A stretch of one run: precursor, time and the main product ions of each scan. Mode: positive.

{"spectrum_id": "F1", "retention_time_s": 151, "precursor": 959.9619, "peak_list": [[959.9670,100],[430.7905,5],[719.9512,5],[899.6172,4],[309.1009,4],[843.9769,4],[922.0276,4],[932.6497,4]]}

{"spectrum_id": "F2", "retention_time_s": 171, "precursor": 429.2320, "peak_list": [[215.1390,100],[216.1423,17],[110.0698,16],[169.1378,15],[330.1734,14],[368.8702,10],[129.1026,10],[136.0769,10],[215.1011,9],[357.8628,9],[216.1067,9],[327.8812,9],[299.9189,9],[251.0688,8],[120.0521,8],[394.8619,8],[282.8757,8],[396.8539,8],[187.1110,7],[387.8382,7],[429.2357,7],[303.9065,7]]}

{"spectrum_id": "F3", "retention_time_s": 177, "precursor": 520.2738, "peak_list": [[520.2759,100],[498.4863,50],[129.1049,21],[240.1378,19],[507.4934,15],[237.1362,13],[251.1454,13],[220.1020,13],[485.5939,12],[209.1370,12],[227.1056,12],[508.0016,11],[517.7059,10],[350.8566,9],[110.0696,9],[166.0577,8],[164.1196,8],[380.8604,8],[437.3199,8],[432.7697,8],[452.5211,8],[498.9910,8]]}

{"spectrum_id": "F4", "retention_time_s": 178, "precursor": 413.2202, "peak_list": [[413.2198,100],[159.0907,20],[404.7088,20],[129.1032,19],[110.0695,12],[171.0914,11],[405.2144,10],[227.1193,10],[381.2044,10],[171.1111,10],[411.2084,10],[284.1560,9],[300.1565,9],[356.1647,9],[378.8777,8],[347.2027,8],[388.8959,8],[391.1323,8],[338.8696,8],[312.8942,8],[300.1972,8],[348.1520,8]]}

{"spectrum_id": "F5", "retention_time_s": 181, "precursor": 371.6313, "peak_list": [[354.8841,100],[129.1042,81],[276.1114,59],[356.8914,54],[336.8724,49],[355.8815,45],[290.9042,38],[363.1190,37],[331.1584,34],[318.8617,33],[310.1087,32],[369.1647,32],[201.1225,29],[236.2417,28],[326.0610,27],[174.1562,27],[340.1188,27],[171.1094,25],[250.9397,25],[315.1757,25],[353.6879,25],[367.9168,25]]}

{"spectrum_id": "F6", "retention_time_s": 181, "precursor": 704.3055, "peak_list": [[704.3110,100],[231.0966,37],[474.2230,20],[173.0552,16],[456.2082,12],[332.1406,12],[258.1469,11],[383.1411,10],[446.2256,10],[326.1017,10],[269.1392,10],[475.2182,9],[608.4232,9],[397.7122,9],[229.1162,9],[663.2196,9],[75.9202,9],[495.7126,8],[584.5475,8],[599.3919,8],[620.1093,8],[627.4453,8]]}

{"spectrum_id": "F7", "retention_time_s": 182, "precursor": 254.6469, "peak_list": [[234.9512,100],[216.9414,41],[198.9304,38],[230.9261,20],[209.1067,19],[252.9604,19],[218.9426,16],[217.9351,15],[250.9454,13],[129.0981,12],[214.9178,11],[212.9184,11],[232.9298,11],[251.1501,11],[110.0692,11],[239.9388,10],[221.9258,10],[210.1030,10],[116.0710,10],[236.9491,9],[242.1405,9],[223.1569,8]]}

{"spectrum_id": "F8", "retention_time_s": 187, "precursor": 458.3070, "peak_list": [[458.3097,100],[197.1023,24],[225.1638,13],[214.1268,11],[369.1840,10],[155.0803,9],[245.1110,9],[384.2621,9],[110.0691,9],[227.1156,8],[397.8418,8],[215.1427,8],[346.2245,8],[456.6911,8],[112.0881,8],[118.0847,7],[436.2434,7],[140.0844,7],[381.1530,7],[232.1464,7],[345.2222,7],[172.1085,7]]}

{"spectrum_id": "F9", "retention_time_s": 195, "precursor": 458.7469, "peak_list": [[458.7483,100],[213.1237,55],[120.0806,23],[229.1535,21],[384.7278,17],[214.1245,16],[286.0348,15],[209.1002,15],[237.1337,15],[423.1714,15],[181.1070,14],[396.6693,14],[129.1024,14],[456.6592,13],[186.0926,12],[415.8671,12],[110.0710,11],[257.0849,11],[166.0605,11],[220.1024,10],[424.2030,10],[176.1092,10]]}

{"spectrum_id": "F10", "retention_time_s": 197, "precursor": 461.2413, "peak_list": [[213.1232,100],[214.1249,29],[176.1038,27],[459.2368,26],[110.0681,20],[187.1456,17],[246.1350,13],[458.7462,12],[417.2152,11],[129.1014,11],[186.1276,10],[411.1975,10],[458.2520,9],[167.1139,9],[459.2690,9],[296.1609,9],[353.1343,9],[371.9212,9],[388.8424,9],[293.8469,8],[399.1612,8],[445.1737,8]]}

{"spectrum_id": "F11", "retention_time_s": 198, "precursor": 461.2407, "peak_list": [[213.1223,100],[120.0796,26],[214.1251,18],[129.1004,17],[116.0696,17],[461.2404,17],[426.2167,13],[290.8987,12],[389.6507,11],[455.2709,11],[396.7092,11],[443.2247,10],[110.0728,10],[215.1346,9],[459.7073,9],[231.1119,9],[404.1907,9],[409.6747,9],[456.8975,8],[346.3730,8],[391.4232,8],[451.4557,8]]}

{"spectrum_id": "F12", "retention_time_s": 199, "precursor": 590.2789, "peak_list": [[213.1237,100],[590.2843,32],[249.1237,23],[214.1273,17],[314.1711,14],[572.2765,14],[171.1138,13],[378.1910,13],[110.0691,12],[431.1960,12],[587.3069,10],[260.0949,9],[181.1071,9],[471.2186,9],[250.1619,8],[534.7378,8],[310.1399,8],[172.1124,8],[259.1102,8],[120.0813,8],[209.1005,8],[457.2244,8]]}

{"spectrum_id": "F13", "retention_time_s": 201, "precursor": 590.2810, "peak_list": [[213.1236,100],[590.2801,24],[249.1235,19],[116.0696,16],[314.1704,15],[214.1267,12],[260.0867,11],[120.0818,11],[572.2769,9],[110.0703,9],[231.1170,9],[181.0947,8],[199.1044,8],[171.1112,8],[186.0896,7],[155.0891,7],[209.1028,6],[378.1654,6],[573.2682,6],[587.3235,6],[285.1227,6],[432.2029,6]]}

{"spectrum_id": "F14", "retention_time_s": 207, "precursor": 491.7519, "peak_list": [[187.1088,100],[188.1130,27],[169.0969,24],[223.1552,23],[178.1304,22],[251.1487,17],[489.1858,16],[270.1449,15],[120.0789,15],[110.0726,15],[398.7036,13],[121.0793,13],[288.1494,13],[490.2413,13],[116.0731,12],[466.8702,11],[461.7992,11],[249.1306,11],[428.8499,10],[483.2487,10],[332.8658,10],[414.8975,9]]}

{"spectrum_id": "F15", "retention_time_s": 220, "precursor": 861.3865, "peak_list": [[861.3840,100],[159.0900,6],[856.8729,6],[854.3963,5],[854.4406,5],[854.9012,4],[136.0745,4],[145.0431,4],[843.9019,4],[857.9142,4],[852.8944,4],[853.1061,3],[853.6326,3],[854.1325,3],[851.3641,3],[849.4004,3],[854.1770,3],[828.4268,3],[137.0813,3],[846.3627,3],[849.8723,3],[856.6168,3]]}

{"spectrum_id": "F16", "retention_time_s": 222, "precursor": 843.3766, "peak_list": [[843.3777,100],[836.3743,5],[839.3766,5],[832.1309,5],[832.6249,5],[839.1289,5],[120.0819,5],[832.3775,5],[833.1118,5],[815.3512,4],[159.0925,4],[814.8490,4],[833.3759,4],[837.1343,4],[838.8698,4],[832.8864,3],[839.6162,3],[836.8935,3],[136.0760,3],[831.8758,3],[836.6240,3],[839.8676,3]]}

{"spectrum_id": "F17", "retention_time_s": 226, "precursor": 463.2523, "peak_list": [[120.0818,100],[207.1125,20],[116.0703,15],[463.2544,13],[348.1909,12],[263.1443,12],[110.0690,11],[121.0831,10],[368.8936,10],[330.1805,10],[209.1276,8],[368.8648,7],[447.8681,7],[91.0551,6],[130.0642,6],[235.1078,6],[253.0832,6],[350.8835,6],[456.1838,6],[328.1217,6],[412.8552,6],[125.1280,6]]}

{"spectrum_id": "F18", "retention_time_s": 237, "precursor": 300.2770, "peak_list": [[300.2780,100],[140.1432,14],[171.1255,13],[212.9140,12],[239.2327,12],[218.8873,11],[257.2469,11],[229.1763,9],[236.1376,9],[258.1895,9],[260.9063,9],[248.9932,9],[265.9674,9],[95.8889,8],[190.1379,8],[269.9185,8],[287.9823,8],[251.9075,8],[261.9160,8],[283.0975,8],[291.0514,8],[235.1660,8]]}

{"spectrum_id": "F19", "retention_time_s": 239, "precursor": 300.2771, "peak_list": [[300.2788,100],[230.9307,17],[276.9247,13],[209.1469,12],[140.1432,12],[258.9227,11],[257.2490,11],[193.9547,11],[171.1220,10],[218.9061,10],[289.9157,10],[260.9185,9],[238.0329,9],[160.1038,9],[145.9594,8],[170.9689,8],[211.1131,8],[270.2492,8],[292.8992,6],[263.7299,6],[294.9438,6],[172.9722,6]]}

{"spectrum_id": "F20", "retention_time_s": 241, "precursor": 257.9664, "peak_list": [[234.9493,100],[216.9394,50],[198.9270,36],[252.9571,24],[230.9346,12],[218.9340,11],[194.9098,10],[236.9479,10],[140.9214,9],[180.9191,8],[142.9863,8],[134.9456,8],[195.9126,8],[212.9174,8],[163.9642,7],[217.9303,7],[235.9510,7],[199.9165,7],[198.8012,6],[200.9290,6],[253.9414,6],[232.9263,6]]}

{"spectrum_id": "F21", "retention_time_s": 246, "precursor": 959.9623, "peak_list": [[959.9617,100],[136.0818,14],[298.1855,12],[784.6494,12],[129.1111,10],[245.1703,9],[843.5898,9],[913.4727,9],[528.7720,9],[721.8040,9],[796.5373,9],[457.2693,9],[626.8126,9],[765.8071,9],[778.3284,9],[227.1038,8],[680.2798,8],[763.3326,8],[539.2683,8],[715.3680,8],[120.0807,8],[383.1882,8]]}

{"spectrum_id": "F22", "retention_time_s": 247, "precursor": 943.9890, "peak_list": [[943.9956,100],[902.8475,13],[892.3732,8],[801.7886,8],[354.3690,8],[129.1010,5]]}

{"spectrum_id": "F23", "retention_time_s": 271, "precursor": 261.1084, "peak_list": [[261.1089,100],[244.9423,17],[236.9506,15],[230.9400,12],[200.9135,11],[212.9186,10],[198.9244,9],[237.2667,8],[238.9176,7],[258.9667,7],[216.9315,6],[199.9189,6],[218.9336,6],[235.9520,6],[198.9583,5],[194.9097,5]]}

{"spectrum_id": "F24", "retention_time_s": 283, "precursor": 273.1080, "peak_list": [[234.9515,100],[216.9420,44],[198.9304,29],[252.9636,23],[257.9659,15],[250.9404,8],[262.9139,7],[269.9131,7],[243.9162,6],[242.9054,5],[214.9172,5],[63.0090,5],[158.9786,5],[228.9234,5],[106.9624,5],[200.0761,5],[232.9319,5],[253.9095,5],[211.8970,5],[251.9198,5],[158.9288,4],[191.9421,4]]}

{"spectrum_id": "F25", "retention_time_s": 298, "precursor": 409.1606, "peak_list": [[409.1643,100],[341.2388,11],[368.8806,7],[323.2208,7],[318.8562,6],[350.8565,6],[354.8616,6],[369.8684,5],[343.2341,5],[359.2478,5],[237.9256,5],[356.8963,5],[370.8950,5],[351.3651,5],[153.0225,5],[353.8726,5],[276.1825,5],[268.8715,5],[291.9137,5],[358.3616,5],[288.9167,5],[232.9356,5]]}

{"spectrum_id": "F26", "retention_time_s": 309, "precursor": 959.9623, "peak_list": [[959.9636,100],[852.7698,10],[231.0256,9],[504.7996,8],[275.1077,7],[110.0704,7],[896.5995,7],[435.2833,6],[129.1011,5]]}

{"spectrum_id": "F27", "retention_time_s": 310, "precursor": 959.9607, "peak_list": [[959.9602,100],[129.1009,11],[501.3515,9],[528.7307,9],[201.1352,9],[187.1052,9],[740.9443,9],[771.0770,9],[169.0554,8],[249.1156,8],[539.2866,8],[788.6356,7],[799.6469,6],[469.2313,5]]}

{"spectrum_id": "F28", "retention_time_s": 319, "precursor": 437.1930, "peak_list": [[437.1928,100],[378.8730,45],[368.8829,33],[314.8473,18],[350.8710,18],[396.8833,16],[342.8524,15],[360.8583,15],[398.8620,15],[333.8745,14],[296.8958,14],[332.8727,13],[379.8834,12],[414.8933,11],[344.8477,11],[380.8635,11],[412.8657,10],[386.8918,10],[330.2181,9],[375.1731,9],[394.8444,9],[406.8552,9]]}

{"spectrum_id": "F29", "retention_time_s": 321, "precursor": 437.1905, "peak_list": [[437.1916,100],[378.8752,24],[314.8526,18],[303.1243,16],[342.8511,15],[368.8915,15],[350.8782,13],[360.8590,11],[318.9064,10],[352.8780,10],[396.8830,9],[414.8978,9],[380.8522,9],[332.8697,9],[361.8535,7],[379.8687,7],[273.8478,7],[386.8751,7],[351.3781,6],[371.8678,6],[413.8434,6],[414.8746,6]]}

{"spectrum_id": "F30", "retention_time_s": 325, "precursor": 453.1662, "peak_list": [[453.1665,100],[396.8407,4],[414.8562,4],[341.2527,3],[451.2710,3],[378.8509,3],[432.8759,3],[430.1923,3],[356.8514,3],[437.8563,3],[381.8471,3],[299.9119,3],[253.9064,3],[359.8899,3],[366.8686,3],[375.8860,3],[386.9470,3],[429.8318,3],[304.3087,2],[402.2542,2],[364.8656,2],[238.9323,2]]}

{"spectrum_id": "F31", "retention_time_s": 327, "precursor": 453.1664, "peak_list": [[453.1682,100],[396.8564,5],[341.2321,5],[360.8409,4],[434.0037,3],[319.8763,3],[425.3470,3],[330.3843,3],[311.2580,3],[423.9783,3],[266.8440,3],[446.5258,3],[365.8599,3],[373.8531,3],[394.8403,3],[398.8482,3],[207.9755,3],[386.9783,3],[378.8276,3],[386.8640,3],[380.8506,2],[414.8539,2]]}

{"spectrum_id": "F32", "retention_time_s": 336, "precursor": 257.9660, "peak_list": [[234.9509,100],[198.9280,77],[252.9529,62],[216.9364,36],[194.9083,22],[230.9302,21],[199.9205,21],[158.9247,17],[212.9189,16],[200.9176,14],[214.9146,13],[218.9524,13],[235.9407,12],[254.9516,12],[236.9380,10],[228.9355,10],[251.9170,10],[142.9883,9],[217.9289,9],[189.9350,9],[115.9707,8],[194.9494,8]]}

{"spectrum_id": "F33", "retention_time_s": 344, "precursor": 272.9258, "peak_list": [[234.9513,100],[216.9448,45],[198.9308,41],[257.9676,18],[252.9596,15],[240.9306,13],[135.0813,11],[214.9160,11],[190.9434,11],[272.9283,10],[237.1230,10],[263.9317,9],[262.9181,9],[171.1359,8],[178.0568,8],[221.9327,8],[232.9301,8],[246.9236,8],[228.1211,7],[124.9725,7],[261.9177,7],[197.9918,7]]}

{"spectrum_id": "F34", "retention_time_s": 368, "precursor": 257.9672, "peak_list": [[234.9472,100],[216.9405,76],[198.9285,46],[235.9509,30],[252.9521,19],[236.9463,19],[212.9203,17],[199.9221,17],[200.9265,15],[194.9045,14],[213.9167,12],[218.9336,11],[172.9327,9],[237.9534,9],[230.9248,9],[253.9510,9],[193.9245,8],[250.9376,8],[177.9108,7],[158.9278,7],[172.9703,7],[208.9163,7]]}

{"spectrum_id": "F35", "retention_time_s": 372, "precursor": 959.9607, "peak_list": [[959.9690,100],[101.0830,6],[351.1978,6],[824.6140,5],[120.0787,5],[110.0763,5],[878.9423,4]]}

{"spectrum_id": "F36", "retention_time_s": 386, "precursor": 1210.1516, "peak_list": [[289.1534,100],[290.1555,30],[307.1690,13],[943.9940,12],[233.0868,9],[602.0237,8],[944.9791,7],[308.1630,5],[1166.5122,4]]}

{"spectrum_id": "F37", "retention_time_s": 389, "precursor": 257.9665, "peak_list": [[234.9487,100],[252.9542,53],[216.9379,52],[198.9290,40],[212.9160,18],[158.9284,18],[230.9299,16],[256.3033,16],[236.9435,15],[235.9528,15],[140.9150,14],[134.9424,12],[235.9336,12],[200.9200,10],[232.9399,10],[180.9185,9],[199.9284,9],[229.9447,9],[214.9118,9],[166.8647,8],[175.9585,8],[163.9694,8]]}

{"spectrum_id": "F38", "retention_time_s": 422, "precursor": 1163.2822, "peak_list": [[242.2872,100],[922.0115,28],[243.2881,16],[959.8718,9],[1082.5077,5]]}

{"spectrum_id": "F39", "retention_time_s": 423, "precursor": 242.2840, "peak_list": [[242.2847,100],[230.9331,15],[172.9614,8],[221.9247,8],[231.9271,8],[176.9021,7],[171.9414,6],[239.9322,5],[172.0890,5],[212.9273,5],[155.9328,5],[185.9075,5],[232.9400,5],[203.9143,5],[198.9418,4],[193.9478,3],[134.9410,3]]}

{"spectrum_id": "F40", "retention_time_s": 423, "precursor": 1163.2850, "peak_list": [[242.2846,100],[922.0074,44],[243.2909,30],[923.0208,9],[89.8942,5],[244.2856,5]]}

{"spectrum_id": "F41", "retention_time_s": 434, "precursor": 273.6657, "peak_list": [[234.9514,100],[216.9402,37],[198.9302,29],[252.9622,28],[257.9659,22],[198.9623,17],[269.9179,10],[230.9301,10],[199.9241,9],[232.9234,9],[235.9434,9],[214.9183,9],[239.9528,9],[215.9047,9],[217.1162,8],[216.9990,7],[262.9099,7],[180.9471,7],[221.9211,7],[262.9314,7],[213.9202,7],[261.9062,7]]}

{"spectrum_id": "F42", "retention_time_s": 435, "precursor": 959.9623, "peak_list": [[959.9697,100],[215.1369,13],[710.9768,11],[845.9125,9],[829.5715,8],[200.1351,8],[857.6890,8]]}

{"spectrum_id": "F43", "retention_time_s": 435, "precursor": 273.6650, "peak_list": [[234.9521,100],[216.9404,43],[198.9323,34],[257.9659,19],[252.9573,15],[136.9294,12],[208.9610,12],[230.9285,12],[260.9195,11],[232.9265,10],[238.9174,10],[112.9974,9],[249.1689,9],[263.9247,8],[270.9086,8],[164.1195,8],[184.0793,8],[193.9243,8],[212.9182,8],[244.9093,8],[261.9065,8],[234.9134,7]]}

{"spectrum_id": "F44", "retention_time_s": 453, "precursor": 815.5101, "peak_list": [[815.5129,100],[603.3661,8],[580.7118,6],[184.0731,6],[656.1093,6],[813.3647,5]]}

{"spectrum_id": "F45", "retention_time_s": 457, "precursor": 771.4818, "peak_list": [[771.4849,100],[195.0094,2],[567.0389,2],[287.1391,2],[243.1273,2],[184.0750,2],[694.3087,2],[573.8739,1],[243.2402,1],[215.0979,1],[507.2743,1],[678.2158,1]]}

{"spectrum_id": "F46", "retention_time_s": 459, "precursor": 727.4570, "peak_list": [[727.4603,100],[558.7523,1],[642.3608,1],[435.2184,1],[375.2057,1],[460.1211,1],[641.3458,1],[495.8009,1],[262.1155,1],[347.1877,1],[257.1425,1],[230.1045,1],[672.6865,1],[701.0485,1],[614.2199,1],[634.6420,1],[665.1360,1],[184.0731,1],[638.7173,1],[647.2147,1]]}

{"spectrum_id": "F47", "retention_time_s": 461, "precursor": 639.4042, "peak_list": [[639.4066,100],[464.8889,3],[410.8451,2],[446.8574,2],[553.2951,2],[602.7509,2],[457.8035,2],[228.1299,2],[368.8978,2],[287.1468,1],[375.1842,1],[428.8501,1],[513.2798,1]]}

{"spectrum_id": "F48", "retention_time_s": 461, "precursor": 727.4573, "peak_list": [[727.4601,100],[626.3148,3],[489.7090,3]]}

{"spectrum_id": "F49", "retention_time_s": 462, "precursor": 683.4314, "peak_list": [[683.4343,100],[243.1207,1],[681.2243,1],[230.1144,1],[680.4133,1],[558.0872,1],[415.1594,1],[582.7123,1],[626.3626,1],[140.9648,1],[664.0188,1],[184.1058,1],[210.9631,1],[516.6871,1],[403.3039,1],[506.9109,1],[630.3378,1],[486.7998,1],[140.0791,1],[634.7357,1],[542.2029,1],[597.3243,1]]}

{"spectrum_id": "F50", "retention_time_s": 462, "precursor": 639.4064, "peak_list": [[639.4073,100],[553.3044,1],[554.3018,1],[157.0787,1],[492.9095,1],[442.3125,1],[184.0721,1],[350.8773,1],[410.8431,1],[532.0836,1],[214.1196,1],[597.4508,1],[243.1225,1],[186.0855,1],[287.1390,1],[428.8523,1],[184.1060,1],[446.8645,1]]}

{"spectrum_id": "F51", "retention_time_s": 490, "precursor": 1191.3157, "peak_list": [[270.3155,100],[922.0084,30],[271.3193,24],[922.9975,6],[272.3253,4],[237.1779,4]]}

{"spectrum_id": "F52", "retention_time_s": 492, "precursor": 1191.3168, "peak_list": [[270.3164,100],[271.3192,32],[922.0114,21],[923.0276,3]]}

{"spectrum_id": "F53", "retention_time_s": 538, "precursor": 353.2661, "peak_list": [[353.2668,100],[351.2606,25],[350.7618,23],[313.2131,18],[131.0014,18],[149.0106,15],[112.0254,14],[295.1953,14],[350.2568,14],[331.2182,14],[290.9036,13],[248.9392,12],[112.9882,11],[322.9091,11],[223.0496,9],[189.9744,9],[194.9074,9],[268.8756,9],[190.9707,8],[275.8454,7],[315.2141,7],[113.0285,7]]}

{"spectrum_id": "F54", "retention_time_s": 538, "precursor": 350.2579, "peak_list": [[350.2584,100],[231.1425,20],[112.0279,14],[313.2101,8],[331.2138,8],[295.1991,6],[130.9997,6],[223.0479,6],[149.0136,4],[121.0298,4],[214.9174,3],[257.1518,3],[112.9847,3],[300.9273,3],[329.9936,3],[327.9305,3],[93.0207,3],[312.8846,3],[218.9132,2],[301.0974,2],[314.2205,2],[302.8940,2]]}

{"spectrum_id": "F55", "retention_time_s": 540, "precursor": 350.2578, "peak_list": [[350.2577,100],[112.0283,94],[223.0492,73],[313.2045,39],[331.2156,36],[131.0014,35],[149.0118,22],[295.1945,20],[231.1439,14],[332.2154,10],[121.0316,9],[103.0220,9],[114.0268,8],[314.2083,6],[296.2024,6],[109.0992,4],[95.0871,4],[315.2048,4],[317.1982,3],[94.0164,3],[224.0498,3],[214.9256,3]]}

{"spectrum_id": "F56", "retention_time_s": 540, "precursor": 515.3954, "peak_list": [[350.2577,100],[350.7608,39],[112.0264,36],[351.2629,14],[295.1925,11],[515.3913,10],[223.0464,10],[387.2403,6],[331.2110,6],[231.1460,6],[299.9183,6],[215.0580,5],[345.2003,5],[125.1323,5],[313.2068,5],[194.1340,5],[437.0284,4],[137.1305,4],[351.1252,4],[352.7600,4],[167.0189,4],[131.0078,4]]}

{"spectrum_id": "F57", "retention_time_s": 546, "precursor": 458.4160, "peak_list": [[313.2053,100],[331.2153,94],[415.2374,76],[295.1944,68],[332.2216,36],[458.4194,22],[314.2120,21],[416.2422,21],[174.1486,19],[433.2497,18],[156.1373,17],[296.2037,16],[131.0011,16],[369.2336,15],[417.2418,14],[297.2085,12],[335.2115,12],[430.0186,12],[387.2485,11],[391.8402,9],[314.3039,9],[151.0143,9]]}

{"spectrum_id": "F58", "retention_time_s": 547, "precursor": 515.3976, "peak_list": [[350.2586,100],[350.7598,47],[515.3953,25],[231.1439,20],[223.0484,13],[313.2050,12],[351.2596,11],[112.0280,11],[331.2149,9],[387.2427,9],[295.1945,8],[131.0027,6],[351.7577,4],[388.2459,3],[313.2736,3],[314.2084,3]]}

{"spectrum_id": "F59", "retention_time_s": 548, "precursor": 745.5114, "peak_list": [[415.2368,100],[313.2049,88],[331.2166,74],[295.1952,63],[699.5083,57],[745.5112,32],[369.2302,25],[700.5077,21],[416.2409,20],[314.2099,19],[332.2194,18],[433.2480,15],[387.2414,14],[296.1982,9],[625.4730,8],[701.5137,7],[388.2497,6],[184.0727,6],[434.2471,5],[607.4698,5],[315.2079,4],[534.3662,4]]}

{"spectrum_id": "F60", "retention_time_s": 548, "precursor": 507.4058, "peak_list": [[342.2687,100],[342.7712,68],[343.2693,52],[371.2639,32],[313.2737,24],[507.4065,17],[373.2522,14],[207.0724,14],[239.2374,13],[343.7729,13],[372.2643,10],[223.1552,9],[208.0737,8],[297.2224,7],[389.2733,7],[334.2607,6],[445.2963,6],[342.2303,6],[430.2078,6],[484.3845,6],[374.2734,6],[505.8178,6]]}

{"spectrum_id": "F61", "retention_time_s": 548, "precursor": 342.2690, "peak_list": [[342.2680,100],[207.0721,28],[223.1564,18],[334.2489,16],[333.2521,16],[239.2357,11],[315.2309,10],[297.2245,10],[133.0317,9],[279.2159,9],[242.0164,8],[314.2084,8],[316.2138,8],[159.0466,8],[209.0634,8],[309.0809,8],[134.0345,8],[301.0765,8],[261.0944,7],[240.2445,7],[171.0602,6],[335.2411,6]]}

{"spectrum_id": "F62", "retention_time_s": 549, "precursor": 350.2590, "peak_list": [[350.2590,100],[313.2048,13],[131.0016,9],[295.1939,9],[331.2152,8],[112.0283,6],[231.1428,6],[223.0498,5],[149.0123,3],[332.2182,3],[314.2091,3],[296.2017,2],[313.2714,2],[95.0832,1],[322.2491,1],[224.0532,1],[239.2354,1],[112.9917,1],[103.0233,1],[240.1502,1],[299.1922,1],[314.2694,1]]}

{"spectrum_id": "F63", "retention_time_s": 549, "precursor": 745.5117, "peak_list": [[313.2057,100],[415.2363,100],[331.2167,76],[295.1944,74],[699.5063,53],[745.5120,30],[387.2413,28],[369.2301,26],[700.5115,25],[416.2391,23],[433.2454,21],[332.2202,13],[314.2083,12],[296.1945,9],[184.0723,9],[349.2251,8],[534.3627,7],[625.4754,6],[370.2347,6],[388.2424,6],[434.2457,5],[333.2182,5]]}

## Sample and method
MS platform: maXis
Study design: Subgingival and supragingival biofilms from adults with chronic periodontitis were sampled before and after a sodium hypochlorite or water rinse. Metabolite profiles were measured by LC-MS/MS and related to pocket depth and treatment over three visits.
Sample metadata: time: day 14 (visit 2); clinical group: chronic periodontitis; method: C18 reversed-phase UPLC, maXis Q-TOF, positive ESI
Study: Periodontitis
